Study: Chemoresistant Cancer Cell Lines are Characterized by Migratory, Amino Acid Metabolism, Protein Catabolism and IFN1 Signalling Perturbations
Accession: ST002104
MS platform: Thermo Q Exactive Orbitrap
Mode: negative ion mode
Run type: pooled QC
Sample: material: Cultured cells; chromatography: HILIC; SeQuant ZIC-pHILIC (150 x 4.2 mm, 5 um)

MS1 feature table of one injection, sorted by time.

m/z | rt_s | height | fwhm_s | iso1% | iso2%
228.8385 | 543 | 1.2e6 | 17 | - | -
146.9081 | 543 | 7.0e5 | 16 | - | -
406.7033 | 543 | 4.5e5 | 14 | - | -
235.8404 | 543 | 4.2e5 | 16 | - | -
96.9354 | 545 | 2.9e6 | 22 | - | -
230.8364 | 545 | 4.5e5 | 15 | - | -
216.7951 | 546 | 2.6e6 | 20 | - | -
159.8866 | 546 | 9.4e5 | 17 | - | -
161.8843 | 546 | 7.5e5 | 17 | - | -
334.6572 | 546 | 7.4e5 | 15 | - | -
303.7302 | 546 | 7.4e5 | 33 | - | -
218.7928 | 546 | 6.0e5 | 19 | - | -
328.6643 | 546 | 5.9e5 | 15 | - | -
235.0721 | 546 | 5.2e5 | 14 | - | -
212.7999 | 547 | 3.1e6 | 21 | - | -
118.8967 | 547 | 2.4e6 | 88 | - | -
332.6592 | 547 | 1.3e6 | 15 | - | -
287.9703 | 547 | 5.6e5 | 11 | - | -
196.8317 | 547 | 4.0e5 | 18 | - | -
330.6620 | 548 | 1.1e6 | 16 | - | -
289.9678 | 549 | 4.3e5 | 12 | - | -
305.7280 | 550 | 5.5e5 | 29 | - | -
190.0718 | 551 | 3.5e6 | 17 | 7 | -
189.8643 | 551 | 1.4e6 | 125 | - | -
209.8274 | 555 | 3.8e6 | 164 | - | -
185.1053 | 555 | 9.3e5 | 16 | - | -
309.8458 | 556 | 1.3e6 | 15 | - | -
205.8665 | 556 | 7.3e5 | 4 | - | -
100.9854 | 556 | 6.2e5 | 59 | - | -
89.0242 | 557 | 3.3e6 | 5 | - | -
142.0507 | 558 | 2.0e6 | 14 | - | -
209.9496 | 558 | 1.5e6 | 14 | - | -
211.9474 | 558 | 1.1e6 | 12 | - | -
287.0317 | 558 | 5.4e5 | 10 | - | -
191.9837 | 559 | 3.4e6 | 14 | - | -
307.8483 | 559 | 9.5e5 | 15 | - | -
487.3053 | 559 | 7.8e5 | 9 | 28 | 49
298.8823 | 559 | 4.8e5 | 10 | - | -
300.8802 | 559 | 4.2e5 | 14 | - | -
618.3527 | 560 | 1.7e6 | 15 | 33 | 11
193.9818 | 560 | 1.5e6 | 13 | - | -
216.0873 | 560 | 1.1e6 | 13 | - | -
190.0176 | 560 | 1.0e6 | 12 | - | -
311.8434 | 560 | 7.4e5 | 15 | - | -
200.9839 | 560 | 6.2e5 | 12 | - | -
563.3106 | 560 | 4.7e5 | 13 | 34 | -
144.9752 | 563 | 3.9e5 | 71 | - | -
293.1430 | 565 | 4.0e5 | 5 | - | -
300.7582 | 567 | 1.0e6 | 127 | - | -
280.9463 | 567 | 6.1e5 | 14 | - | -
96.9353 | 568 | 2.1e6 | 6 | - | -
332.6594 | 568 | 1.2e6 | 11 | - | -
330.6620 | 568 | 9.0e5 | 13 | - | -
203.8140 | 568 | 4.2e5 | 44 | - | -
214.7976 | 569 | 3.6e6 | 15 | - | -
212.7998 | 569 | 2.4e6 | 14 | - | -
334.6571 | 569 | 9.0e5 | 12 | - | -
205.7961 | 569 | 4.3e5 | 7 | - | -
216.7951 | 570 | 2.1e6 | 15 | - | -
585.2032 | 570 | 1.4e6 | 66 | 26 | -
323.6938 | 570 | 9.6e5 | 15 | - | -
278.9485 | 570 | 9.0e5 | 11 | - | -
199.0721 | 570 | 5.2e5 | 15 | - | -
328.6642 | 570 | 4.6e5 | 12 | - | -
116.0714 | 570 | 4.6e5 | 110 | - | -
90.0275 | 572 | 3.4e6 | 6 | - | -
196.0282 | 572 | 4.1e5 | 16 | - | -
589.1991 | 573 | 6.1e5 | 67 | - | -
103.0398 | 573 | 1.2e6 | 36 | - | -
238.7559 | 574 | 8.8e5 | 57 | - | -
425.1197 | 574 | 5.1e5 | 9 | - | -
244.0650 | 574 | 4.1e5 | 9 | - | -
292.1399 | 575 | 1.9e6 | 31 | - | -
203.8673 | 575 | 4.7e5 | 12 | - | -
340.9599 | 576 | 4.1e5 | 8 | - | -
408.1404 | 577 | 3.3e6 | 10 | 24 | -
243.0618 | 577 | 3.1e6 | 14 | - | -
306.0575 | 577 | 2.4e6 | 11 | 11 | -
404.1303 | 577 | 6.0e5 | 15 | - | -
341.0789 | 577 | 4.8e5 | 15 | - | -
170.9966 | 578 | 3.9e5 | 18 | - | -
261.9697 | 579 | 3.5e6 | 14 | - | -
263.9674 | 579 | 3.1e6 | 12 | - | -
244.0047 | 579 | 1.9e6 | 16 | - | -
740.4936 | 579 | 1.7e6 | 23 | 37 | -
164.0949 | 579 | 8.2e5 | 7 | - | -
391.0697 | 579 | 7.2e5 | 11 | - | -
164.0599 | 579 | 6.7e5 | 11 | - | -
116.0350 | 579 | 4.6e5 | 18 | - | -
245.9913 | 579 | 4.4e5 | 12 | - | -
265.9649 | 580 | 5.5e5 | 14 | - | -
361.8657 | 580 | 4.6e5 | 19 | - | -
191.0193 | 580 | 4.3e5 | 15 | - | -
147.0448 | 581 | 2.0e6 | 14 | 17 | -
89.0183 | 581 | 1.6e6 | 10 | - | -
345.0665 | 581 | 7.7e5 | 10 | - | -
350.9022 | 581 | 6.7e5 | 14 | - | -
530.2384 | 581 | 4.6e5 | 13 | - | -
161.8843 | 582 | 8.1e5 | 28 | - | -
257.9597 | 582 | 5.7e5 | 21 | - | -
329.1500 | 582 | 4.9e5 | 10 | - | -
347.0646 | 582 | 4.6e5 | 6 | - | -
174.0985 | 582 | 2.3e6 | 14 | - | -
188.0558 | 582 | 1.0e6 | 17 | - | -
164.0571 | 582 | 9.6e5 | 15 | - | -
246.0023 | 582 | 9.1e5 | 16 | - | -
916.5976 | 582 | 8.2e5 | 19 | 41 | -
301.0560 | 582 | 7.6e5 | 11 | - | -
164.0981 | 582 | 6.9e5 | 6 | - | -
352.9000 | 582 | 6.7e5 | 15 | - | -
165.0690 | 582 | 6.1e5 | 15 | - | -
355.0349 | 583 | 6.9e5 | 14 | - | -
161.0645 | 583 | 4.9e5 | 18 | - | -
441.8327 | 584 | 3.9e5 | 14 | - | -
915.5941 | 585 | 1.3e6 | 24 | - | -
159.8865 | 585 | 1.1e6 | 27 | - | -
483.1774 | 585 | 1.0e6 | 9 | - | -
231.1234 | 585 | 8.0e5 | 10 | - | -
374.1202 | 585 | 5.9e5 | 10 | - | -
254.1029 | 585 | 5.3e5 | 12 | - | -
315.7313 | 585 | 4.4e5 | 14 | - | -
609.3168 | 586 | 5.8e5 | 13 | - | -
322.0404 | 586 | 4.9e5 | 10 | - | -
89.0115 | 587 | 1.0e6 | 11 | - | -
245.0774 | 587 | 1.0e6 | 10 | - | -
639.3783 | 587 | 7.9e5 | 21 | - | -
128.0491 | 587 | 6.6e5 | 6 | - | -
129.0322 | 587 | 5.7e5 | 5 | - | -
223.8096 | 587 | 4.4e5 | 21 | - | -
89.0137 | 588 | 3.1e6 | 5 | - | -
690.4291 | 588 | 1.4e6 | 27 | - | -
346.8215 | 588 | 1.0e6 | 45 | - | -
580.3709 | 588 | 7.1e5 | 12 | - | -
455.1810 | 588 | 6.3e5 | 15 | - | -
187.0692 | 588 | 5.9e5 | 13 | - | -
257.8891 | 591 | 2.8e6 | 44 | - | -
336.9869 | 591 | 1.4e6 | 17 | - | -
171.0659 | 591 | 5.3e5 | 25 | - | -
689.4264 | 592 | 2.8e6 | 33 | - | -
305.7285 | 592 | 5.0e5 | 15 | - | -
332.6594 | 593 | 8.6e5 | 21 | - | -
334.6573 | 593 | 4.7e5 | 9 | - | -
183.1387 | 593 | 4.5e5 | 7 | - | -
205.8658 | 593 | 4.0e5 | 10 | - | -
252.9524 | 593 | 4.0e5 | 6 | - | -
89.0132 | 594 | 3.2e6 | 5 | - | -
128.0174 | 594 | 1.8e6 | 4 | - | -
430.0536 | 595 | 7.2e5 | 13 | - | -
218.7926 | 595 | 4.7e5 | 20 | - | -
448.1786 | 596 | 7.1e5 | 15 | - | -
320.0027 | 596 | 5.3e5 | 15 | - | -
330.6619 | 597 | 7.3e5 | 24 | - | -
457.7165 | 597 | 7.0e5 | 24 | - | -
127.9962 | 597 | 4.6e5 | 17 | - | -
325.8294 | 598 | 2.3e6 | 17 | - | -
176.0712 | 598 | 4.0e5 | 5 | - | -
259.8872 | 599 | 2.7e6 | 43 | - | -
261.8855 | 599 | 7.7e5 | 25 | - | -
186.0540 | 599 | 6.6e5 | 33 | - | -
89.0473 | 599 | 5.2e5 | 6 | - | -
98.9666 | 599 | 5.0e5 | 30 | - | -
455.7186 | 600 | 6.8e5 | 34 | - | -
88.6006 | 600 | 4.0e5 | 6 | - | -
285.7991 | 602 | 4.3e5 | 11 | - | -
259.0726 | 603 | 8.3e5 | 15 | - | -
146.0456 | 603 | 3.4e6 | 14 | - | -
422.8392 | 603 | 1.5e6 | 19 | - | -
300.0947 | 603 | 7.2e5 | 18 | - | -
370.7815 | 603 | 6.4e5 | 26 | - | -
89.0318 | 604 | 3.7e6 | 20 | - | -
286.9378 | 604 | 1.0e6 | 14 | - | -
205.8216 | 604 | 6.9e5 | 7 | - | -
266.8892 | 605 | 1.7e6 | 33 | - | -
536.2931 | 605 | 1.3e6 | 16 | - | -
273.9182 | 605 | 9.1e5 | 14 | - | -
366.7854 | 606 | 3.5e6 | 38 | - | -
284.9400 | 606 | 1.3e6 | 27 | - | -
89.0452 | 606 | 9.2e5 | 18 | - | -
350.8180 | 606 | 6.8e5 | 29 | - | -
279.0593 | 606 | 5.5e5 | 21 | - | -
321.6961 | 606 | 5.1e5 | 12 | - | -
537.2876 | 607 | 1.5e6 | 16 | - | -
89.0020 | 607 | 1.3e6 | 12 | - | -
330.9134 | 607 | 7.9e5 | 10 | - | -
301.7670 | 607 | 4.3e5 | 9 | - | -
182.8496 | 609 | 2.4e6 | 14 | - | -
184.8473 | 609 | 1.1e6 | 14 | - | -
125.0008 | 609 | 8.7e5 | 14 | - | -
221.0118 | 610 | 2.5e6 | 14 | - | -
180.8523 | 610 | 2.5e6 | 16 | - | -
418.8425 | 610 | 2.1e6 | 21 | - | -
368.7834 | 610 | 1.9e6 | 34 | - | -
268.8876 | 610 | 1.5e6 | 34 | - | -
87.0085 | 611 | 2.2e6 | 16 | - | -
219.0775 | 611 | 1.1e6 | 13 | - | -
217.0825 | 612 | 3.8e6 | 11 | - | -
279.8508 | 612 | 3.5e6 | 32 | - | -
115.0201 | 612 | 2.6e6 | 26 | - | -
168.9563 | 612 | 1.3e6 | 24 | - | -
301.0441 | 612 | 1.2e6 | 9 | - | -
